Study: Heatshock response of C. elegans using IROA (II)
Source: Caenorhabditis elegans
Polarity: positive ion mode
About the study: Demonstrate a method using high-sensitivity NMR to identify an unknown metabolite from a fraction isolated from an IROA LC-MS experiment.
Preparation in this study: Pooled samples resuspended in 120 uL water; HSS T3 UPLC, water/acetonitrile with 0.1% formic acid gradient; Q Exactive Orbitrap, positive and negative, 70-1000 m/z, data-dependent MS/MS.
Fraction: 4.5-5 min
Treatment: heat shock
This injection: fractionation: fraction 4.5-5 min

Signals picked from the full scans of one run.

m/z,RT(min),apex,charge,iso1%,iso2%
271.9164,4.95,5.0e5,-,-,-
164.0788,4.95,3.0e6,1,20,-
118.0652,4.95,1.4e6,-,-,-
170.0991,4.95,1.0e6,-,-,-
111.0203,4.95,7.0e5,-,-,-
213.1321,4.95,6.9e5,-,-,-
210.1106,4.95,6.6e5,-,-,-
109.0744,4.95,4.9e5,-,-,-
193.1812,4.96,4.5e6,-,-,-
196.1913,4.96,3.1e6,-,-,-
122.0681,4.96,2.8e6,-,-,-
140.0683,4.96,2.4e6,-,-,-
141.9586,4.96,1.9e6,-,-,-
190.1386,4.96,1.6e6,-,-,-
194.1843,4.96,1.1e6,-,-,-
211.1137,4.96,1.1e6,-,-,-
195.1879,4.96,1.1e6,-,-,-
368.2268,4.96,6.9e5,-,-,-
226.9515,4.96,6.5e5,-,-,-
203.0871,4.96,5.8e5,-,-,-
127.0679,4.96,4.1e6,-,-,-
151.0353,4.96,2.0e6,-,-,-
255.9441,4.96,9.4e5,-,-,-
99.0554,4.96,5.6e5,-,-,-
110.0201,4.97,4.3e6,-,-,-
189.1065,4.97,3.8e6,-,-,-
189.1544,4.97,3.2e6,-,-,-
81.5206,4.97,2.8e6,-,-,-
180.1238,4.97,2.7e6,-,-,-
143.9969,4.97,2.4e6,-,-,-
189.1611,4.97,2.1e6,-,-,-
180.1171,4.97,1.7e6,-,-,-
180.1291,4.97,1.7e6,-,-,-
180.0396,4.97,1.7e6,-,-,-
188.1522,4.97,1.6e6,-,-,-
189.1132,4.97,1.6e6,-,-,-
188.0620,4.97,1.1e6,-,-,-
188.1450,4.97,1.0e6,-,-,-
188.1575,4.97,1.0e6,-,-,-
89.5067,4.97,8.6e5,-,-,-
84.9596,4.97,8.6e5,-,-,-
94.0451,4.97,8.6e5,-,-,-
120.0927,4.97,5.7e5,-,-,-
312.9430,4.97,4.6e5,-,-,-
129.0911,4.97,4.4e5,-,-,-
90.5259,4.97,3.5e6,-,-,-
74.0601,4.97,4.6e5,-,-,-
179.1281,4.97,4.1e5,-,-,-
171.9930,4.98,5.7e5,-,-,-
104.0303,4.98,4.6e5,-,-,-
152.9471,4.98,2.1e6,-,-,-
126.9896,4.98,5.3e5,-,-,-
154.9903,4.99,1.4e6,-,-,-
154.1227,4.99,1.7e6,1,13,-
447.1285,4.99,4.3e5,-,-,-
434.0850,5.00,4.6e5,-,-,-
192.0655,5.00,5.3e5,-,-,-
199.0890,5.01,6.0e5,-,-,-
141.0910,5.01,5.8e5,-,-,-
195.0756,5.01,4.1e5,-,-,-
216.1384,5.02,5.4e5,1,20,-
195.0877,5.03,5.7e5,-,-,-
202.1438,5.04,1.3e6,1,7,-
157.0860,5.05,3.7e6,1,10,-
139.0179,5.05,1.2e6,-,-,-
139.0754,5.05,1.1e6,1,10,-
282.9049,5.05,4.8e5,-,-,-
284.1703,5.05,5.2e5,-,-,-
250.1951,5.07,5.0e6,-,-,-
188.1329,5.07,4.7e6,-,-,-
249.1889,5.07,3.1e6,-,-,-
222.1639,5.07,2.4e6,-,-,-
81.5205,5.07,2.3e6,-,-,-
185.1143,5.07,2.0e6,-,-,-
228.1256,5.07,1.9e6,1,11,-
221.1577,5.07,1.4e6,-,-,-
220.1514,5.07,7.9e5,-,-,-
206.1437,5.07,6.9e5,-,-,-
225.1064,5.07,5.3e5,-,-,-
201.1122,5.07,4.7e6,1,9,-
223.1701,5.07,3.7e6,1,9,-
186.1205,5.07,3.2e6,-,-,-
165.0911,5.07,2.4e6,1,10,-
248.1826,5.07,2.0e6,-,-,-
184.1080,5.07,1.5e6,-,-,-
227.1193,5.07,1.3e6,-,-,-
125.0596,5.07,9.0e5,-,-,-
228.1595,5.07,8.9e5,-,-,-
239.0681,5.07,7.1e5,-,-,-
123.0805,5.07,7.0e5,-,-,-
226.1130,5.07,6.9e5,-,-,-
155.1066,5.07,6.8e5,-,-,-
330.2638,5.07,6.0e5,-,-,-
219.1455,5.07,4.9e5,-,-,-
137.0961,5.07,4.6e5,-,-,-
203.2230,5.07,4.6e5,-,-,-
274.2012,5.07,4.4e5,-,-,-
205.1375,5.07,4.4e5,-,-,-
416.2855,5.08,8.4e5,1,23,-
288.9219,5.08,7.2e5,-,-,-
